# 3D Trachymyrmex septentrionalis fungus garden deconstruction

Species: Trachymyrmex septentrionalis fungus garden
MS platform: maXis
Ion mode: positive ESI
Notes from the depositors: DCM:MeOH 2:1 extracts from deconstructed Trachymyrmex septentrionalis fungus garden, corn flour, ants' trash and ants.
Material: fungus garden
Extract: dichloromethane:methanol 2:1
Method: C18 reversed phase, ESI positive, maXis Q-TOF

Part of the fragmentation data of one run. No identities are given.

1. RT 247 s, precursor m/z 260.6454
	99.0115 4
	102.0930 6
	107.0508 29
	107.0869 5
	121.0675 8
	126.0249 25
	127.0326 19
	128.0362 3
	135.1209 5
	136.1230 3
	145.0511 5
	149.0977 3
	151.9989 6
	157.0699 4
	161.0921 4
	163.1130 4
	164.1148 3
	170.0115 6
	170.0749 34
	171.0225 4
	171.1204 6
	172.0784 3
	177.1268 31
	178.1316 8
	185.0983 100
	186.1039 25
	187.1013 3
	189.1281 11
	199.1117 7
	202.1062 10
	217.1229 4
	222.1261 6
	229.0863 7
	230.0940 10
	235.1319 49
	236.1347 4

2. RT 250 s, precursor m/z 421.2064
	99.0567 4
	104.1095 21
	118.0800 5
	120.0827 5
	123.1157 7
	125.0008 10
	135.1047 4
	137.0678 5
	139.0785 8
	144.0126 6
	149.0203 6
	155.0908 7
	157.0812 4
	162.0283 4
	179.0464 12
	181.1078 5
	184.0724 100
	202.1026 4
	208.0964 5
	213.1132 17
	225.0448 9
	240.1021 9
	243.0543 21
	245.1094 4
	258.1075 17
	259.0928 4
	261.0599 5
	263.0784 4
	265.1002 8
	331.2094 11
	346.8051 5
	364.9732 5
	375.1052 11
	378.1151 5
	398.1163 5
	412.2099 9

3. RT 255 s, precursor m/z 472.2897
	101.0259 5
	102.0914 5
	109.1039 4
	123.1176 28
	128.1057 4
	145.0502 13
	159.0654 33
	160.0677 5
	162.0744 7
	201.1129 19
	202.1104 19
	216.0758 3
	216.1231 100
	217.1242 13
	218.1356 6
	242.1375 10
	258.1698 85
	259.1748 13
	275.1141 11
	284.1848 11
	298.2025 5
	324.2194 4
	331.2075 4
	371.2181 11
	457.2848 6
	472.2881 8

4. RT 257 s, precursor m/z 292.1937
	99.0411 6
	102.0923 17
	115.0272 7
	115.0419 6
	123.1162 36
	124.1223 6
	135.0821 5
	136.0141 5
	143.0988 6
	145.0543 32
	148.1204 6
	149.0998 5
	151.0727 6
	157.1228 5
	159.0697 6
	162.0750 8
	163.0824 6
	179.0637 5
	184.1358 6
	185.1062 5
	187.1140 6
	193.1366 8
	195.1467 5
	197.1296 5
	202.1066 100
	203.1108 15
	216.1246 30
	218.1270 5
	228.1214 11
	229.1968 5
	245.1441 6
	259.0792 6
	275.1979 6
	284.1793 8
	285.0246 5
	285.1925 5

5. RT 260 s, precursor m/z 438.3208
	124.0378 6
	125.0917 6
	128.0649 11
	139.0775 6
	170.1019 6
	177.1026 8
	178.0558 10
	180.0284 7
	183.1105 5
	192.9950 7
	195.1352 8
	196.0744 6
	197.0941 7
	202.1084 8
	203.1054 8
	211.0922 6
	217.1395 7
	220.1667 6
	242.1641 5
	259.9760 6
	270.8943 6
	289.1229 7
	298.2001 67
	299.2055 6
	301.1640 7
	337.2064 15
	338.2311 100
	339.2383 21
	342.2401 5
	378.1662 6
	420.2978 6
	438.3242 58

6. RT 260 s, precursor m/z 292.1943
	95.0871 6
	102.0979 5
	105.0192 4
	123.1167 17
	124.1226 4
	126.1282 3
	135.1247 4
	137.0666 4
	140.1484 4
	144.0702 4
	145.0537 16
	159.0550 6
	159.1137 3
	176.0941 5
	180.1735 4
	181.0866 4
	184.0901 4
	184.1345 5
	184.1745 5
	186.1073 4
	188.0700 4
	202.1067 100
	202.1469 4
	203.1116 7
	213.1336 5
	216.1218 24
	217.1154 6
	219.1397 4
	227.1420 5
	228.2288 4
	229.2379 4
	233.0648 4
	243.0513 5
	245.1481 7
	265.9664 4
	290.2762 6

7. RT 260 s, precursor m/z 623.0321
	125.9924 4
	287.9482 5
	289.9439 7
	290.9294 5
	291.9377 4
	292.9232 3
	331.9544 12
	333.9503 3
	351.9588 9
	352.9473 4
	353.9549 5
	373.9631 4
	393.9709 22
	395.9654 3
	411.9836 3
	413.9758 14
	415.9718 13
	455.9867 21
	457.9829 6
	475.9928 24
	477.9889 38
	478.9897 5
	540.0063 100
	541.0104 13
	558.0175 35
	623.0321 92

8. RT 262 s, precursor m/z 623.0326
	269.9367 4
	287.9471 4
	289.9425 6
	290.9280 4
	329.9580 4
	331.9542 12
	333.9484 4
	351.9609 7
	353.9564 4
	373.9636 4
	393.9716 21
	395.9676 4
	413.9760 13
	415.9713 11
	455.9886 19
	457.9826 5
	475.9936 23
	477.9885 41
	540.0066 98
	541.0094 12
	558.0161 33
	559.0192 4
	623.0315 100

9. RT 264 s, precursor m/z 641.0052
	179.0521 5
	193.0667 8
	211.0504 5
	217.0646 6
	231.0626 6
	231.1444 7
	250.0724 6
	275.0689 6
	284.6891 6
	295.1001 8
	312.1772 6
	315.2047 7
	320.1345 5
	321.0013 6
	347.1927 5
	349.2431 6
	351.2176 6
	364.0554 8
	366.0490 8
	375.2267 7
	379.1872 7
	397.1545 9
	408.2587 8
	432.9686 7
	510.9563 6
	518.0066 9
	519.0109 7
	522.3616 6
	540.0126 7
	582.0094 7
	602.0262 100
	603.0364 10
	622.0195 16
	637.9498 6
	638.2714 17
	641.0057 6

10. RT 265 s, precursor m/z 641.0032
	97.1060 11
	109.0684 6
	118.0537 6
	125.9897 5
	166.1573 6
	167.9975 7
	220.1630 6
	239.0625 7
	245.0668 7
	253.1936 6
	257.1453 6
	286.0576 6
	308.1971 7
	310.1411 7
	313.2170 8
	325.0504 7
	369.1568 6
	369.2054 7
	369.4090 6
	390.1611 6
	423.2343 5
	434.0840 5
	451.1050 6
	477.9819 6
	492.2597 8
	512.2759 6
	518.0104 6
	527.0986 6
	538.0073 5
	596.1984 6
	602.0233 100
	603.0277 19
	604.0458 6
	610.2723 6
	620.2964 6
	640.9986 8

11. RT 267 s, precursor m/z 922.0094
	186.0896 8
	199.0701 6
	200.0993 9
	201.1190 6
	213.1239 6
	216.1246 6
	242.0915 7
	259.1312 5
	265.0815 6
	285.0949 6
	287.0460 6
	289.1315 6
	293.1298 5
	318.0975 6
	341.1738 5
	396.0843 7
	399.1811 7
	488.1951 6
	497.7732 5
	595.3399 6
	622.0236 8
	622.1968 6
	656.6910 5
	737.1013 8
	745.3996 6
	790.0005 6
	922.0137 100

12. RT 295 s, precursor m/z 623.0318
	125.9930 4
	204.9743 4
	269.9366 4
	287.9478 6
	289.9435 6
	290.9265 3
	291.9385 5
	329.9606 4
	331.9535 12
	333.9490 4
	351.9596 9
	352.9451 3
	353.9557 4
	373.9658 4
	393.9715 23
	395.9679 4
	413.9761 15
	415.9712 14
	455.9859 19
	457.9837 5
	475.9940 23
	477.9888 41
	478.9878 4
	540.0058 100
	541.0093 11
	558.0164 34
	559.0187 4
	623.0320 90

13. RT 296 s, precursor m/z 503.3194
	119.0873 5
	261.1294 8
	319.1371 100
	320.1385 14
	321.1387 5
	427.3003 5
	485.3085 73
	486.3094 14
	503.3181 59

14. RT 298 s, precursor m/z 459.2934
	172.0853 3
	189.0871 3
	201.1671 4
	204.9419 3
	207.1190 4
	275.1115 100
	276.1112 17
	401.2835 10
	440.2160 3
	441.2273 4
	441.2805 68
	442.2857 11
	443.2901 4
	459.2943 65

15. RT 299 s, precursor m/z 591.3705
	349.1795 2
	407.1903 17
	408.1937 7
	515.3525 4
	533.3693 5
	573.3606 48
	574.3080 2
	574.3611 14
	575.3708 3
	591.3722 100

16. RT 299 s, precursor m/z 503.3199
	261.1342 10
	319.1350 100
	320.1430 10
	321.1400 4
	427.3011 5
	445.3118 5
	485.3087 70
	486.3086 19
	487.3124 5
	503.3198 66

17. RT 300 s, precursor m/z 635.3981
	133.0847 1
	156.9837 1
	167.0878 1
	189.0789 1
	190.9577 1
	203.1562 1
	219.1230 1
	227.0452 1
	229.0573 1
	239.1512 1
	257.1197 1
	259.0574 1
	324.1845 1
	338.2057 1
	366.1618 1
	375.1602 1
	385.1448 1
	393.2087 1
	410.0919 1
	451.1343 1
	451.2137 7
	452.2188 3
	460.3876 1
	468.0139 1
	473.3025 1
	487.2408 1
	532.1529 1
	537.9154 1
	577.4043 3
	599.5472 1
	617.3157 1
	617.3855 18
	618.3898 6
	619.3994 2
	633.1744 1
	635.3962 100

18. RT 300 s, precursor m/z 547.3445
	305.1514 9
	363.1600 51
	364.1650 8
	471.3361 4
	489.3466 3
	529.3333 78
	530.3387 15
	531.3384 4
	547.3458 100

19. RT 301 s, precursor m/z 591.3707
	239.1401 3
	285.1360 1
	349.1827 5
	407.1872 28
	408.1931 4
	515.3615 2
	533.3680 5
	573.3629 40
	574.3613 12
	575.3702 3
	591.3714 100

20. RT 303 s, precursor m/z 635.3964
	104.0494 1
	133.0903 1
	136.0810 1
	172.0307 1
	337.2054 1
	393.2072 1
	451.2188 11
	452.2168 2
	559.3879 2
	577.3916 3
	578.4075 1
	617.3867 22
	618.3928 8
	619.3997 3
	633.3752 1
	635.3984 100

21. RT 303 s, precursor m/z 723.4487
	103.0381 3
	120.0802 3
	166.0965 4
	185.0857 3
	189.0543 3
	195.1397 3
	202.1171 4
	203.0177 3
	215.0594 3
	215.1114 3
	240.9769 3
	247.0746 3
	251.0857 3
	269.0988 3
	285.0425 3
	287.0820 4
	299.0784 4
	327.1187 3
	340.1435 3
	367.2461 3
	370.1728 3
	382.0537 3
	410.1434 3
	509.1463 3
	518.2957 3
	539.2650 4
	539.2969 3
	622.0264 6
	635.1673 3
	665.2135 3
	705.3747 4
	705.4396 12
	706.4665 4
	721.4551 4
	723.4515 100

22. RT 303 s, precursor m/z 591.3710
	123.1225 11
	147.0806 6
	175.0572 6
	202.1037 10
	205.0247 9
	230.1271 6
	231.0836 9
	244.1312 6
	247.1488 6
	257.9272 7
	259.1629 6
	283.0907 7
	283.1215 6
	320.0771 6
	335.1881 7
	336.9973 6
	383.2310 7
	389.1557 6
	407.1807 29
	408.1760 8
	411.7864 6
	446.8709 7
	474.1079 6
	481.9860 7
	515.3535 6
	560.1835 6
	573.3593 52
	575.3113 6
	575.3661 13
	591.3709 100

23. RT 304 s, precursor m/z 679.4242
	102.0971 1
	153.0546 1
	164.9162 1
	175.1002 1
	185.1007 1
	193.0583 1
	209.1068 1
	211.0977 1
	228.0610 1
	270.9767 1
	280.1819 1
	324.0698 1
	327.2451 1
	333.1058 1
	337.2449 1
	347.1054 1
	353.1328 1
	367.1826 1
	423.1524 1
	454.8316 1
	463.2600 1
	468.8075 1
	469.1843 1
	495.2349 7
	496.2471 1
	557.2936 1
	602.0176 1
	603.4104 2
	604.4445 1
	621.3549 1
	621.4263 3
	622.4268 2
	661.4152 19
	662.4089 4
	663.4143 2
	679.4256 100

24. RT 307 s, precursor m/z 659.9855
	129.1044 5
	140.9900 5
	163.1012 5
	175.1051 5
	230.0888 6
	235.1310 7
	249.0681 5
	267.0921 5
	267.1433 5
	275.1650 4
	331.1606 6
	332.1724 9
	333.1996 32
	334.2007 5
	347.1784 14
	349.1685 53
	349.2021 67
	350.1760 29
	351.1819 19
	356.1824 5
	365.1588 7
	367.1776 100
	368.1813 15
	372.1292 5
	376.3244 4
	385.1914 42
	386.1903 6
	413.1222 6
	476.7577 5
	602.0231 12
	603.0492 5
	618.2284 5
	642.3625 6
	657.3866 6
	658.3730 5

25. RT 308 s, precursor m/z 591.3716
	115.0789 4
	131.0321 4
	133.0682 4
	165.0943 5
	168.0668 8
	200.1401 3
	202.1094 7
	219.0843 4
	234.1126 3
	247.0701 4
	261.0873 6
	261.1696 4
	270.1427 8
	275.2023 4
	279.1515 7
	279.1897 8
	333.1971 11
	334.1965 4
	340.2197 4
	349.1759 6
	355.1846 11
	385.2013 6
	392.2889 5
	407.1930 25
	408.2130 4
	426.3322 3
	533.3767 8
	534.3561 6
	555.2585 4
	573.3505 4
	574.3611 6
	589.3480 7
	591.3712 100

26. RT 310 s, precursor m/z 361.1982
	102.0889 5
	112.0201 6
	123.1120 5
	139.0773 5
	143.0977 8
	145.0308 5
	145.0487 24
	181.1198 5
	184.1259 10
	191.0651 7
	202.1085 27
	213.1348 5
	216.0924 5
	216.1200 5
	217.1325 5
	219.1129 5
	227.0755 7
	228.1298 5
	246.1372 11
	249.1145 5
	266.1817 5
	283.1289 6
	296.9328 7
	297.1344 5
	305.1672 7
	306.9373 6
	312.1386 5
	313.1298 8
	321.2208 5
	329.1114 6
	329.1697 27
	331.1562 5
	333.1075 5
	337.2078 5
	345.2359 7
	361.1992 100

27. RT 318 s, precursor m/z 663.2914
	95.0864 9
	135.1195 4
	147.1168 5
	189.1673 4
	211.0331 4
	333.2052 10
	334.2059 6
	337.2732 100
	338.2784 22
	339.2783 6
	349.1697 4
	355.1835 14
	356.1899 6
	367.1779 8
	371.1812 3
	371.2132 3
	602.0215 4

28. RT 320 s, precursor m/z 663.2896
	147.1152 5
	229.0415 5
	261.1094 4
	333.1995 11
	335.2192 27
	337.2303 27
	337.2723 100
	338.2781 16
	349.1727 4
	365.1609 5
	367.1776 4
	371.2061 5
	602.0236 3
	622.0246 3

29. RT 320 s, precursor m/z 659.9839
	247.0968 3
	261.1102 21
	283.0907 4
	331.1851 13
	332.1944 5
	333.2023 100
	334.2047 19
	335.2190 36
	336.2180 5
	337.2352 23
	337.2717 16
	338.2789 4
	347.1822 4
	349.1953 8

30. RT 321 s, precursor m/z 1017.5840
	231.0542 7
	265.0752 22
	269.0690 5
	271.0872 5
	283.0856 100
	284.0884 17
	287.0807 7
	295.0861 25
	296.0914 5
	299.0788 7
	301.0960 15
	302.0968 3
	337.1673 4
	347.1521 15
	348.1606 4
	355.1771 4
	365.1622 77
	366.1667 19
	367.1752 5
	383.1736 56
	384.1754 11
	385.1793 3
	585.2729 10
	586.2793 3
	603.2839 12
	604.2862 3
	691.3766 18
	692.3781 6

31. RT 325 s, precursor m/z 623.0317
	287.9464 4
	289.9438 5
	290.9254 4
	329.9568 4
	331.9529 10
	351.9614 8
	353.9567 4
	393.9694 19
	395.9665 4
	413.9759 14
	415.9714 14
	455.9879 18
	457.9832 5
	475.9937 19
	477.9890 37
	478.9891 4
	540.0060 92
	541.0079 10
	558.0172 31
	559.0178 4
	623.0321 100

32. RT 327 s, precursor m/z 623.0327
	269.9391 3
	287.9483 4
	289.9413 5
	290.9263 4
	329.9557 4
	331.9534 9
	333.9493 4
	351.9605 7
	353.9551 6
	393.9696 18
	395.9638 4
	413.9773 12
	415.9716 10
	455.9880 17
	457.9818 7
	475.9932 19
	477.9898 35
	478.9922 4
	540.0049 94
	541.0085 11
	558.0157 27
	559.0193 3
	623.0312 100

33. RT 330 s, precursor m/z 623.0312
	269.9384 5
	283.0197 4
	287.9478 5
	289.9431 8
	290.9271 4
	291.9389 5
	292.9230 4
	309.9504 4
	311.9466 4
	329.9571 4
	331.9545 13
	349.9646 3
	351.9606 10
	353.9560 4
	373.9637 4
	393.9702 23
	395.9633 4
	413.9763 16
	415.9719 14
	455.9861 22
	457.9823 7
	475.9923 24
	477.9892 38
	478.9855 6
	540.0060 100
	541.0096 12
	558.0159 32
	559.0201 4
	623.0316 90

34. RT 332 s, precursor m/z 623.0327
	269.9382 4
	287.9475 4
	289.9442 6
	331.9535 12
	351.9594 9
	353.9561 4
	373.9639 4
	393.9703 21
	413.9761 12
	415.9720 13
	455.9879 19
	457.9846 5
	475.9934 22
	477.9888 35
	478.9901 4
	540.0054 98
	541.0094 11
	558.0165 28
	559.0183 4
	623.0319 100

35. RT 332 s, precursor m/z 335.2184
	102.0706 7
	122.0584 6
	123.1190 11
	145.1062 7
	146.0752 7
	173.1313 7
	185.0916 6
	187.8706 6
	202.1052 22
	203.1094 18
	207.0634 6
	209.0912 6
	211.1455 6
	216.1331 9
	245.1831 7
	273.1974 6
	284.2655 5
	302.1919 6
	305.9146 8
	308.1340 7
	332.1986 10
	333.1997 14
	335.2189 100

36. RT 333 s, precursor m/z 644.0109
	161.0604 4
	169.1649 3
	184.0802 3
	193.1245 4
	212.0446 4
	230.0947 4
	238.2298 3
	245.1764 4
	284.9750 4
	292.0330 4
	297.0666 3
	313.1776 4
	331.1880 100
	331.2591 4
	332.1975 13
	333.1988 9
	334.2048 3
	335.1779 3
	335.2187 63
	336.2202 20
	337.2374 5
	337.2841 5
	363.2211 4
	365.1662 9
	379.1683 4
	385.2094 4
	387.2235 6
	397.0996 3
	397.1928 4
	472.2777 4
	525.1287 4
	602.0262 11
	637.9631 4
	644.0021 15

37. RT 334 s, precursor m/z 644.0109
	331.1878 100
	332.1909 33
	333.1997 48
	334.2079 9
	335.2181 49
	336.2198 10
	337.2331 3
	365.1674 5
	602.0170 4
	644.0121 4

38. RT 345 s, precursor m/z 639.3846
	331.1875 100
	332.1909 20
	333.1991 10

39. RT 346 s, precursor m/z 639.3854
	329.1715 11
	331.1862 100
	332.1926 25
	333.1982 14
	602.0077 4

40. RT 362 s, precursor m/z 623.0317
	125.9915 4
	269.9369 4
	287.9465 4
	289.9440 7
	290.9276 4
	291.9372 4
	329.9569 4
	331.9547 11
	333.9484 4
	351.9602 9
	352.9459 4
	353.9574 4
	373.9640 5
	391.9742 4
	393.9700 22
	395.9678 5
	413.9763 15
	415.9718 12
	455.9872 22
	457.9825 6
	475.9947 20
	477.9900 39
	478.9875 4
	540.0064 100
	541.0101 12
	558.0167 34
	559.0203 5
	623.0318 99
